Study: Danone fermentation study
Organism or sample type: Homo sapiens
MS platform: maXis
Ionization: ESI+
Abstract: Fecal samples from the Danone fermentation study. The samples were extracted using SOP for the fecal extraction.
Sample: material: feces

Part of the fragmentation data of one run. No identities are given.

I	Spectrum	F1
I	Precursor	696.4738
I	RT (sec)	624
81.0319(6)
87.0459(12)
101.0735(6)
117.0918(9)
186.1263(8)
200.1247(12)
247.8316(8)
257.1643(8)
373.2349(9)
380.2421(8)
385.2321(9)
408.2581(14)
417.2551(8)
431.9523(8)
445.2805(13)
495.3284(11)
496.8161(6)
677.4464(7)
678.4360(7)
692.8109(12)
693.4925(12)
693.5673(10)
694.4782(17)
696.4718(100)

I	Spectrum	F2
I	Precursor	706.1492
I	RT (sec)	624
81.0308(3)
87.0424(3)
99.0823(2)
101.0946(2)
117.0920(6)
157.1249(4)
175.1337(4)
215.1456(3)
229.1387(2)
247.8339(3)
267.1803(2)
325.2195(2)
365.1358(46)
366.1393(10)
380.2474(2)
438.2861(3)
467.8134(2)
505.3421(2)
679.4583(2)
686.8081(12)
687.1407(14)
687.4653(6)
687.8190(4)
702.5233(2)
703.8253(9)
704.1533(9)
704.4986(10)
706.1503(100)

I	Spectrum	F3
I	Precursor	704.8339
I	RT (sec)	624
87.0444(8)
115.0769(5)
117.0906(9)
158.9683(4)
175.1318(6)
285.8509(4)
306.2160(4)
344.9055(6)
365.1360(100)
366.1409(14)
380.2443(6)
389.2433(4)
401.9534(4)
417.2579(10)
438.2846(4)
447.2747(6)
505.3345(7)
679.4591(7)
686.8058(13)
687.1323(7)
687.4764(6)
699.4929(4)
701.5395(4)
701.8130(6)
702.4999(11)
704.8411(4)

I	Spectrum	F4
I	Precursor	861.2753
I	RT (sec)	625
81.0317(4)
99.0795(6)
233.1754(6)
389.2520(4)
467.3034(4)
496.3291(4)
505.3423(4)
525.3437(5)
554.8789(6)
563.3764(4)
583.3921(6)
802.8952(10)
803.2229(15)
803.5536(14)
803.9001(6)
804.2186(4)
853.6008(8)
857.6713(33)
857.9451(4)
858.2994(5)
858.5509(4)
858.5905(5)
858.6771(26)
858.9500(4)
859.2678(13)
859.6183(20)
859.6796(16)
861.2654(100)

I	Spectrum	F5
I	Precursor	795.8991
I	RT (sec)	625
117.0921(41)
157.1217(18)
175.1319(29)
186.1181(16)
305.8701(23)
325.2236(32)
438.2945(42)
438.7911(33)
447.2981(21)
467.8120(18)
496.3362(38)
496.8365(20)
505.3359(39)
525.3506(24)
525.8510(26)
554.3806(35)
554.8751(26)
563.3806(24)
583.3949(23)
612.4104(17)
621.4194(32)
679.4621(23)
699.4814(17)
719.5021(17)
737.5013(35)
758.0187(16)
792.0307(22)
793.4971(100)

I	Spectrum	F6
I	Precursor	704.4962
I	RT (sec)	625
81.0310(8)
87.0431(17)
117.0933(11)
157.1234(6)
175.1317(7)
233.1729(6)
325.2174(6)
344.9087(7)
365.1355(100)
366.1385(10)
371.2384(6)
445.2772(7)
447.2878(8)
466.2936(6)
467.3207(6)
503.3222(7)
505.3378(6)
525.8520(8)
603.4120(7)
621.4208(9)
679.4662(12)
686.8149(10)
687.1390(8)
702.5343(6)
704.4879(35)

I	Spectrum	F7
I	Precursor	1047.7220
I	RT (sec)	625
87.0459(4)
99.0798(4)
117.0890(4)
168.0703(2)
200.1154(2)
209.1213(2)
379.2484(2)
505.3369(4)
516.3507(3)
621.4269(2)
677.4532(3)
693.4445(2)
737.5065(2)
790.0104(2)
853.5995(3)
896.1057(2)
937.6344(2)
969.6672(2)
998.4350(2)
1019.2086(3)
1019.7199(3)
1023.7107(2)
1024.1943(3)
1044.2301(18)
1044.7354(17)
1045.2424(12)
1045.7361(9)
1047.7203(100)

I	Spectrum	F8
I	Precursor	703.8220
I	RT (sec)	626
87.0433(25)
115.0700(11)
117.0897(15)
175.1324(20)
200.1238(11)
244.1649(10)
286.8622(13)
305.8739(12)
341.2089(10)
365.1346(100)
366.1349(19)
387.2282(10)
389.2629(17)
409.2725(12)
447.2985(21)
467.3008(16)
467.8067(10)
496.3313(16)
563.3694(12)
621.4147(17)
686.8135(13)
700.4806(11)
701.4745(11)
702.1342(12)
703.8154(48)

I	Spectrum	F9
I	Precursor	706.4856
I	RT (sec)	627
87.0451(4)
99.0815(4)
117.0910(4)
215.1463(2)
229.1467(2)
244.1651(2)
247.8286(3)
267.1759(2)
305.8737(3)
313.1970(2)
344.8976(2)
365.1354(22)
366.1384(6)
380.2464(3)
389.2532(2)
409.2701(2)
447.2997(4)
467.3107(3)
467.8171(2)
621.4192(4)
679.4616(5)
686.8047(3)
687.1339(3)
703.8093(3)
704.1572(6)
704.4863(8)
704.8345(11)
706.4828(100)

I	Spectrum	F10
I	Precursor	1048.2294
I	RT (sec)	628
87.0408(4)
175.1323(4)
679.4648(3)
911.6463(3)
1024.2092(5)
1024.7212(3)
1044.2290(10)
1044.7285(16)
1045.2490(17)
1045.7482(13)
1046.2477(9)
1046.7059(66)
1048.2258(100)

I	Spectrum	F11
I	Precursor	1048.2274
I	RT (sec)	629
87.0433(6)
679.4647(3)
1023.7012(4)
1024.2135(3)
1044.2289(7)
1044.7235(14)
1045.2523(12)
1045.7517(14)
1046.2518(7)
1046.7059(63)
1048.2280(100)

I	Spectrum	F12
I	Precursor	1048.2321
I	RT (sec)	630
87.0430(3)
621.4219(2)
679.4653(2)
737.4927(2)
795.5556(2)
853.5926(2)
1023.6935(2)
1044.2358(7)
1044.7249(10)
1045.2435(19)
1045.7562(15)
1046.2562(10)
1046.7109(49)
1048.2290(100)

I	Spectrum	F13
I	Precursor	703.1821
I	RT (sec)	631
81.0314(89)
87.0443(91)
99.0805(62)
117.0904(79)
157.1051(42)
175.1315(88)
186.1229(60)
233.1747(54)
244.1673(68)
267.1787(39)
305.8699(59)
325.2204(42)
365.1358(100)
380.2473(47)
389.2490(59)
409.2690(50)
438.2879(53)
447.2914(55)
467.3115(61)
467.8080(41)
496.3292(62)
505.3340(46)
525.3532(47)
525.8495(38)
563.3799(41)
621.4170(52)
679.4592(60)
699.4726(51)

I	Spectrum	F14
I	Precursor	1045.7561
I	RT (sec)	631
87.0433(18)
99.0790(8)
117.0904(21)
118.0940(8)
389.2479(11)
503.3272(8)
505.3333(10)
561.3594(8)
563.3779(10)
621.4138(13)
679.4547(16)
680.4625(10)
737.4969(25)
738.5135(16)
795.5418(23)
796.5406(10)
853.5866(20)
854.5958(12)
911.6350(8)
969.6763(12)
970.6654(11)
1024.1992(13)
1024.7069(18)
1027.7169(9)
1042.7904(9)
1043.2534(9)
1044.2343(43)
1045.7474(100)

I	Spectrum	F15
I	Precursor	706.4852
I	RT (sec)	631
87.0441(2)
99.0803(2)
117.0910(3)
175.1324(2)
215.1470(2)
233.1756(1)
247.8311(2)
267.1789(2)
273.1862(1)
305.8712(2)
325.2188(2)
365.1370(7)
389.2524(2)
409.2665(2)
438.2873(1)
447.2900(3)
467.3100(2)
525.3489(2)
554.3676(2)
563.3786(2)
621.4217(2)
679.4592(2)
699.1548(1)
703.8137(2)
704.1495(3)
704.4956(7)
704.8297(8)
706.4855(100)

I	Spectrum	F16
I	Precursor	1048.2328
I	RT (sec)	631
87.0429(2)
117.0912(1)
157.1243(1)
563.3712(1)
621.4081(2)
679.4669(3)
680.4588(2)
737.5084(2)
795.5411(4)
853.5807(2)
911.5947(1)
1024.2007(2)
1027.7043(1)
1044.2350(3)
1044.7303(3)
1045.2419(11)
1045.7550(9)
1046.2543(3)
1046.7062(28)
1048.2296(100)

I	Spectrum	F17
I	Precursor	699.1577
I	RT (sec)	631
81.0307(76)
87.0443(85)
99.0793(46)
117.0911(90)
157.1223(45)
175.1315(75)
186.1240(63)
233.1768(56)
244.1710(45)
247.8280(50)
273.1863(41)
331.2139(41)
389.2513(66)
409.2683(60)
438.2844(95)
447.2948(100)
467.3110(69)
467.8135(47)
496.3270(72)
496.8357(40)
505.3350(69)
525.8580(41)
554.3696(46)
563.3803(70)
621.4196(41)
679.4555(52)
696.1402(81)
696.4722(63)

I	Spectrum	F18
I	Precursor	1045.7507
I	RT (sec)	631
87.0454(17)
99.0809(10)
117.0922(16)
175.1350(18)
389.2630(10)
447.2947(18)
563.3738(16)
621.4219(8)
622.4152(10)
679.4654(25)
706.1655(8)
737.5034(22)
738.4995(15)
795.5410(23)
796.5525(8)
853.5954(18)
911.6267(19)
951.6669(8)
969.6938(9)
1023.6874(15)
1024.1890(14)
1024.6960(10)
1027.7101(14)
1042.7627(14)
1043.2769(13)
1043.7748(14)
1044.2234(37)
1045.7513(100)

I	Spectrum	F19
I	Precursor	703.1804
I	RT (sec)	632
81.0299(36)
87.0431(40)
99.0798(46)
117.0907(62)
157.1021(43)
175.1337(39)
186.1236(38)
215.1426(42)
233.1750(39)
267.1767(40)
305.8720(50)
325.2216(39)
365.1375(79)
380.2478(50)
389.2518(43)
409.2665(56)
438.2864(47)
438.7910(34)
447.2929(72)
467.3094(68)
496.3291(39)
505.3313(47)
525.3512(47)
554.3715(44)
563.3780(57)
621.4175(89)
679.4621(100)
698.8288(34)

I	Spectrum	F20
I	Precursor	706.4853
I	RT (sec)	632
81.0307(1)
87.0446(2)
99.0801(3)
101.0970(2)
117.0908(3)
186.1255(1)
215.1457(2)
233.1736(2)
247.8287(2)
267.1784(2)
273.1855(2)
305.8738(2)
325.2178(2)
363.9161(2)
365.1358(6)
366.1409(1)
389.2534(2)
438.2873(2)
447.2887(2)
467.3064(2)
563.3769(2)
621.4147(3)
679.4613(3)
699.4920(1)
704.1555(2)
704.4918(6)
704.8317(8)
706.4850(100)

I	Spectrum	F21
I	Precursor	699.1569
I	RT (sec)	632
81.0313(46)
87.0430(70)
99.0799(84)
115.0751(47)
117.0912(77)
157.1212(43)
175.1321(86)
186.1223(51)
233.1744(47)
247.8319(83)
267.1764(66)
306.2038(44)
325.2178(53)
389.2444(56)
409.2679(100)
438.2908(45)
447.3003(80)
467.3097(51)
467.8037(50)
505.3307(52)
525.3501(62)
554.3723(45)
563.3713(77)
603.4110(55)
621.4208(62)
679.4571(49)
696.1382(48)
696.4723(43)

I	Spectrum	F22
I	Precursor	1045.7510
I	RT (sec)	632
87.0425(5)
99.0821(9)
115.0746(8)
117.0898(19)
389.2548(11)
447.2920(14)
505.3456(10)
563.3685(10)
621.4102(12)
622.4073(7)
679.4668(21)
737.5070(15)
738.5067(6)
795.5493(16)
796.5390(10)
853.5831(18)
854.5872(9)
911.6298(8)
912.6272(12)
969.6662(15)
1023.6994(16)
1024.2136(8)
1027.7142(9)
1041.7402(7)
1042.7789(7)
1043.7878(9)
1044.2244(21)
1045.7520(100)

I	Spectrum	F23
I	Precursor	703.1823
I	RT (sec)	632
87.0424(44)
99.0807(72)
101.0957(39)
117.0907(69)
175.1326(46)
186.1226(63)
233.1738(49)
244.1639(45)
247.8310(45)
267.1788(50)
273.1856(69)
305.8693(65)
365.1356(62)
371.2440(41)
380.2458(47)
389.2546(84)
409.2653(55)
409.7707(42)
438.2889(56)
447.2925(97)
467.3094(64)
496.3295(67)
505.3353(55)
525.3519(44)
563.3759(85)
621.4193(87)
679.4588(100)
699.4786(60)

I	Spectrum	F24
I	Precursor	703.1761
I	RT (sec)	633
81.0304(49)
99.0792(45)
101.0944(46)
117.0905(89)
175.1315(53)
233.1750(50)
244.1654(51)
247.8313(57)
273.1847(50)
305.8729(46)
325.2169(57)
363.9159(46)
365.1350(92)
389.2521(60)
409.2678(59)
438.2867(85)
438.7854(45)
447.2958(71)
467.3100(58)
467.8142(51)
496.3309(66)
505.3364(68)
525.3463(57)
563.3776(51)
621.4170(82)
679.4567(100)
680.4619(51)
699.4801(50)

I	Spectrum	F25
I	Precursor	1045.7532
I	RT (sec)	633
87.0436(18)
99.0802(10)
101.0960(9)
157.1219(8)
233.1687(8)
331.2001(7)
447.2918(8)
505.3386(14)
506.3265(9)
563.3770(23)
564.3830(10)
621.4113(14)
679.4585(11)
737.5015(18)
738.5081(10)
795.5410(17)
796.5366(9)
853.5845(20)
854.5961(9)
911.6356(17)
969.6671(11)
970.6794(7)
1027.7034(12)
1028.7061(10)
1042.7720(11)
1043.2943(18)
1044.2134(20)
1045.7500(100)

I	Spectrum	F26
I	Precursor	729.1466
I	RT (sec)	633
133.0873(5)
337.1035(7)
338.1102(7)
685.4336(84)
686.3899(5)
686.4408(34)
687.4500(15)
688.4525(5)
705.4630(8)
705.8077(7)
706.1498(73)
706.3959(5)
706.4857(100)
706.8183(67)
707.1466(42)
707.4842(12)
707.8146(11)
725.1265(5)
725.4286(5)
725.5031(15)
725.5823(21)
725.8311(17)
726.1555(6)
726.4050(6)
726.5753(8)
726.6099(10)
726.8116(5)
727.4705(41)

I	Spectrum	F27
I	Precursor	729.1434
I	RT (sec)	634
335.2208(4)
685.4374(53)
686.4358(18)
687.4403(7)
705.4708(9)
705.8107(5)
706.1509(83)
706.4874(100)
706.7415(5)
706.8185(76)
707.1553(18)
707.4893(14)
725.1440(5)
725.4894(21)
725.5897(19)
725.8301(18)
726.1613(10)
726.4691(4)
726.5923(7)
726.8381(5)
727.4750(34)

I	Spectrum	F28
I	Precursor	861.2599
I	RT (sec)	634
99.0808(2)
117.0910(4)
186.1243(3)
438.2884(4)
467.8089(2)
525.3499(3)
554.3708(3)
583.3866(2)
583.9015(2)
670.4580(4)
671.4575(3)
706.4924(3)
737.4974(4)
795.5367(3)
802.8849(13)
803.2198(17)
803.5577(15)
803.8921(5)
853.5802(3)
854.5917(4)
857.6658(18)
857.9802(4)
858.2914(3)
858.5765(4)
858.6689(13)
859.2747(10)
859.6164(19)
861.2630(100)

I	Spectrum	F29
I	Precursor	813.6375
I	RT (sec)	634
87.0441(8)
117.0888(3)
226.9529(2)
229.1538(2)
283.2645(7)
284.2650(2)
408.2766(2)
438.2814(3)
450.2942(2)
504.3504(2)
668.7880(2)
686.4628(2)
706.1429(5)
706.8306(4)
791.5370(3)
809.5216(3)
809.7020(3)
810.5310(3)
810.6158(2)
810.6827(2)
811.2424(2)
811.3146(2)
811.4482(2)
811.5902(6)
811.6625(2)
811.7177(2)
812.0471(3)
813.6417(100)

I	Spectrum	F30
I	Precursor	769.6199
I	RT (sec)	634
87.0428(4)
101.0721(13)
102.0766(5)
117.0920(3)
149.0548(5)
228.9176(3)
292.1669(4)
337.1127(6)
365.1425(3)
487.3063(4)
513.3779(6)
599.0081(5)
612.4188(4)
634.4962(3)
706.1708(5)
706.4774(6)
706.8177(10)
716.1689(4)
747.2324(4)
749.8394(8)
765.5018(4)
765.6180(4)
765.9062(3)
766.6314(4)
767.5273(6)
767.8868(8)
768.0579(4)
769.6155(100)

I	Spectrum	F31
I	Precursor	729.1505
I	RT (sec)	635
685.4363(57)
686.4368(25)
687.4434(7)
706.1545(90)
706.4850(100)
706.8237(73)
707.1565(33)
707.4818(13)
707.8250(4)
725.1537(12)
725.5005(17)
725.5917(12)
725.8271(27)
726.1602(7)
726.5987(11)
727.4776(28)
727.5580(4)

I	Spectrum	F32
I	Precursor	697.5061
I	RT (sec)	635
81.0304(62)
87.0458(39)
99.0798(52)
117.0906(75)
157.1238(46)
175.1329(37)
186.1204(40)
206.1396(36)
233.1736(49)
247.8317(68)
267.1774(49)
273.1850(52)
305.8741(54)
380.2475(42)
380.7466(34)
389.2520(79)
409.2669(81)
438.2915(100)
438.7934(54)
447.2950(70)
467.3106(79)
496.3362(47)
505.3377(60)
525.3561(51)
563.3792(50)
621.4153(45)
622.4138(41)
679.4622(52)

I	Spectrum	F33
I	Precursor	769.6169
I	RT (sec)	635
101.0701(7)
132.9912(4)
295.0563(3)
309.2712(3)
434.3541(3)
445.2420(3)
504.8446(4)
544.0249(4)
604.7033(3)
611.3832(3)
694.4575(3)
695.6239(3)
705.4421(4)
705.4837(3)
706.1420(4)
706.5077(12)
714.8734(3)
715.4966(3)
725.1772(4)
744.4993(3)
749.8243(6)
751.2010(4)
766.0103(3)
766.6091(4)
767.2013(4)
767.5143(3)
767.6075(5)
769.6223(100)

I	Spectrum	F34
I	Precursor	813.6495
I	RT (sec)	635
87.0434(7)
99.0759(3)
153.1402(3)
156.0899(3)
203.1292(5)
229.1490(4)
267.1714(3)
283.2627(7)
284.2663(3)
287.1882(4)
338.1353(3)
431.2753(3)
447.2923(3)
689.4549(3)
706.1506(5)
706.7993(5)
707.4808(3)
730.6180(3)
742.6195(3)
809.6971(5)
810.5507(3)
810.5967(4)
811.2299(3)
811.4813(3)
811.5753(4)
811.6829(5)
812.0795(7)
813.6486(100)

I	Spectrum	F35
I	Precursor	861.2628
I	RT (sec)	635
101.0707(3)
117.0924(3)
331.2239(3)
380.2518(3)
409.2677(3)
467.3175(3)
496.3300(4)
505.3448(3)
525.8560(3)
554.3756(3)
559.5150(2)
583.3928(4)
612.4116(3)
621.4218(2)
679.4562(4)
737.5106(4)
795.5457(4)
796.5418(3)
802.8910(10)
803.2283(8)
803.5679(9)
803.8918(9)
853.5896(5)
857.6674(18)
858.6826(14)
859.2811(17)
859.6152(30)
861.2656(100)

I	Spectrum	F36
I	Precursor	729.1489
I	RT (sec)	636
87.0425(5)
685.4360(47)
686.4392(24)
687.4412(9)
706.1504(83)
706.4855(100)
706.8211(63)
707.1647(26)
707.4876(15)
725.1534(14)
725.4971(31)
725.5988(22)
725.8276(30)
726.1569(18)
726.5997(13)
727.4733(34)
727.5627(5)

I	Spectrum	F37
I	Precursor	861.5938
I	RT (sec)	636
87.0441(3)
117.0909(3)
380.2430(3)
438.2884(4)
447.2929(3)
467.3111(6)
496.3282(3)
525.3489(4)
554.3688(5)
621.4198(4)
641.4323(3)
670.9538(3)
795.5499(4)
802.8865(8)
803.2260(10)
803.5522(13)
803.8998(5)
853.6191(4)
854.5753(3)
857.5336(3)
857.6760(20)
858.5978(4)
858.6735(17)
859.0311(3)
859.2788(17)
859.6180(23)
859.9467(15)
861.6005(100)

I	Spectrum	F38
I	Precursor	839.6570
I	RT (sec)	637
87.0432(8)
117.0922(2)
170.9706(2)
233.1663(3)
309.2667(3)
365.1345(4)
447.3063(2)
499.3451(2)
682.6335(4)
706.1626(3)
706.5005(4)
706.8110(3)
821.0424(4)
821.5611(4)
821.9091(6)
826.1222(2)
835.6140(5)
835.7029(2)
836.5624(4)
836.7162(3)
837.3939(2)
837.4991(4)
837.5684(8)
837.6339(6)
837.6966(5)
837.8273(4)
837.9282(3)
839.6597(100)

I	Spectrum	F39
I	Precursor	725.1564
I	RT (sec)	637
87.0449(6)
99.0828(8)
157.1278(6)
267.1786(8)
364.2510(6)
389.2455(6)
496.3260(5)
588.5322(5)
589.3500(6)
685.4368(78)
686.4376(38)
687.4310(7)
706.1505(73)
706.4903(69)
706.8173(39)
707.1603(26)
707.4843(7)
717.8368(6)
721.4683(8)
721.5041(6)
722.4841(5)
722.5184(9)
723.1736(11)
723.5208(14)
723.6312(5)
725.1598(100)

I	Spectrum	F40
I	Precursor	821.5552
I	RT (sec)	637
81.0315(10)
87.0454(15)
99.0795(5)
115.0764(7)
175.1343(6)
203.1240(6)
258.1656(5)
337.1004(6)
429.2733(6)
706.1531(5)
706.5002(7)
706.8159(9)
736.5237(5)
786.0194(6)
802.5347(5)
802.8864(30)
803.2202(15)
803.5533(20)
803.8871(17)
806.5574(5)
818.5745(6)
818.9080(5)
818.9549(6)
819.0704(6)
819.5125(5)
819.5979(7)
819.9014(34)
821.5503(100)

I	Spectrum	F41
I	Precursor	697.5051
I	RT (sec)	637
81.0308(59)
87.0435(54)
99.0799(54)
117.0902(92)
157.1214(60)
175.1319(66)
186.1275(51)
215.1457(49)
233.1762(59)
244.1634(51)
247.8302(58)
248.1653(80)
267.1784(94)
273.1868(38)
305.8710(76)
325.2192(66)
331.2163(45)
409.2675(100)
438.2858(46)
438.7863(39)
447.2934(62)
467.3081(51)
496.3317(75)
505.3382(42)
525.3558(50)
554.8704(44)
563.3787(68)
679.4597(72)

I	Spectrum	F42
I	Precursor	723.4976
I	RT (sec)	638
87.0436(28)
258.1696(19)
283.2635(24)
286.7683(15)
306.2049(16)
365.1355(16)
371.2382(15)
408.3841(13)
589.5342(16)
641.4600(14)
685.4365(100)
686.4423(69)
706.1536(90)
706.4869(24)
706.9565(14)
720.4971(20)
720.7019(14)
721.5251(24)
723.5001(24)

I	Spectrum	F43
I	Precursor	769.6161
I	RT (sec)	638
90.9764(5)
101.0717(7)
117.1002(3)
195.1480(3)
226.9555(2)
235.1623(2)
241.1457(3)
283.2671(4)
293.2184(2)
337.0989(3)
365.1366(3)
409.2072(3)
417.2578(3)
592.5878(2)
706.1609(7)
706.4824(4)
706.8105(4)
711.4506(3)
749.8409(4)
750.1754(2)
765.5809(3)
766.2377(2)
766.6628(3)
767.5002(6)
767.5840(4)
767.6406(5)
767.8713(2)
769.6168(100)

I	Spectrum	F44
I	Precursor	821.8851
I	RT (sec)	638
87.0426(11)
101.0748(6)
203.1249(6)
258.1718(4)
397.2609(4)
402.0797(4)
423.2648(5)
467.8195(4)
539.3351(4)
706.1647(4)
769.5362(4)
785.4090(4)
787.4374(4)
802.8946(24)
803.2236(24)
803.5543(20)
803.8821(7)
804.2521(5)
814.5492(5)
818.5748(10)
818.9047(4)
819.0825(5)
819.5114(4)
819.6508(5)
819.8945(18)
820.2369(22)
821.8880(100)

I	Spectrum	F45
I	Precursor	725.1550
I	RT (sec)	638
81.0303(4)
87.0431(9)
117.0923(6)
524.3401(4)
583.3987(3)
621.4252(3)
679.4515(3)
685.4380(31)
686.4377(12)
687.4453(3)
706.1495(48)
706.4844(46)
706.8185(31)
707.1539(14)
707.4897(8)
721.5124(3)
722.5024(5)
723.0161(3)
723.1632(14)
723.4999(22)
725.1536(100)

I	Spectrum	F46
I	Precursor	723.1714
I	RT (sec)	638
87.0435(39)
101.0957(18)
157.1190(15)
233.1764(19)
244.1723(14)
261.1691(21)
283.2651(22)
447.2951(17)
679.4664(15)
685.4367(100)
686.4437(32)
706.1536(27)
706.4766(36)
720.6093(15)
721.4709(17)
721.5616(16)
721.5958(17)
723.1681(62)

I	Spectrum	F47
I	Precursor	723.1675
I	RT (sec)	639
87.0437(64)
88.0479(24)
99.0798(21)
117.0949(21)
175.1329(38)
200.1196(20)
203.1259(34)
283.2618(28)
319.2104(22)
337.1038(37)
592.3718(20)
677.4402(22)
685.4330(100)
686.4427(69)
706.1485(79)
706.4771(24)
719.4935(29)
720.4775(47)
720.6336(27)
721.4951(35)
721.5427(26)
721.6538(22)
723.1694(73)

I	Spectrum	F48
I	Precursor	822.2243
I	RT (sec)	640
87.0436(19)
101.0976(7)
117.0897(5)
177.1160(7)
229.1508(7)
287.1772(6)
337.1044(11)
371.2464(6)
466.3066(5)
496.3367(5)
580.9196(5)
591.3660(6)
706.1367(6)
802.8995(30)
803.2180(23)
803.5555(18)
803.8905(9)
806.2150(5)
818.5709(13)
819.2775(5)
819.6394(7)
819.9058(29)
820.1670(5)
820.2355(24)
820.3787(5)
820.4755(5)
820.5676(39)
822.2343(100)

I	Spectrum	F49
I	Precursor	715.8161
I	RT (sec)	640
87.0431(17)
135.1199(9)
233.1732(9)
283.2632(13)
335.2113(10)
337.1052(11)
353.8942(9)
394.2491(14)
408.2695(11)
438.2832(13)
445.2822(11)
507.3558(8)
563.3810(9)
589.3709(12)
591.3721(9)
613.7693(9)
640.9427(10)
680.4703(15)
701.0906(12)
711.8276(16)
712.4621(13)
712.8279(12)
713.0858(9)
713.4874(21)
713.5571(16)
713.8270(29)
714.1738(46)
715.8177(100)

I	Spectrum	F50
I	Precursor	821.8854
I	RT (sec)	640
87.0429(14)
117.0905(7)
145.0832(4)
158.9658(5)
175.1305(4)
331.2107(5)
487.3076(4)
524.3538(6)
573.3553(4)
706.4800(10)
706.8070(5)
785.5323(5)
802.8891(31)
803.2224(22)
803.5743(13)
803.8943(9)
806.2310(7)
806.8987(4)
807.2234(7)
816.2943(4)
818.5825(10)
818.9158(6)
819.6047(9)
819.6550(6)
819.9039(21)
820.0962(5)
820.2327(46)
821.8889(100)

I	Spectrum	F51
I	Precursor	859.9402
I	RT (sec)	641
115.0747(33)
117.0900(40)
371.2463(34)
409.2643(56)
447.2983(37)
467.3074(29)
505.3383(28)
525.3482(32)
525.8503(33)
554.3711(39)
554.8739(49)
583.3988(46)
621.4197(38)
729.0024(33)
737.5085(38)
758.0161(30)
795.5461(34)
796.5449(29)
802.8907(67)
803.2170(100)
803.5573(38)
836.5746(30)
853.5913(50)
853.9399(42)
854.5967(29)
857.5988(34)
857.6707(54)
859.9465(100)
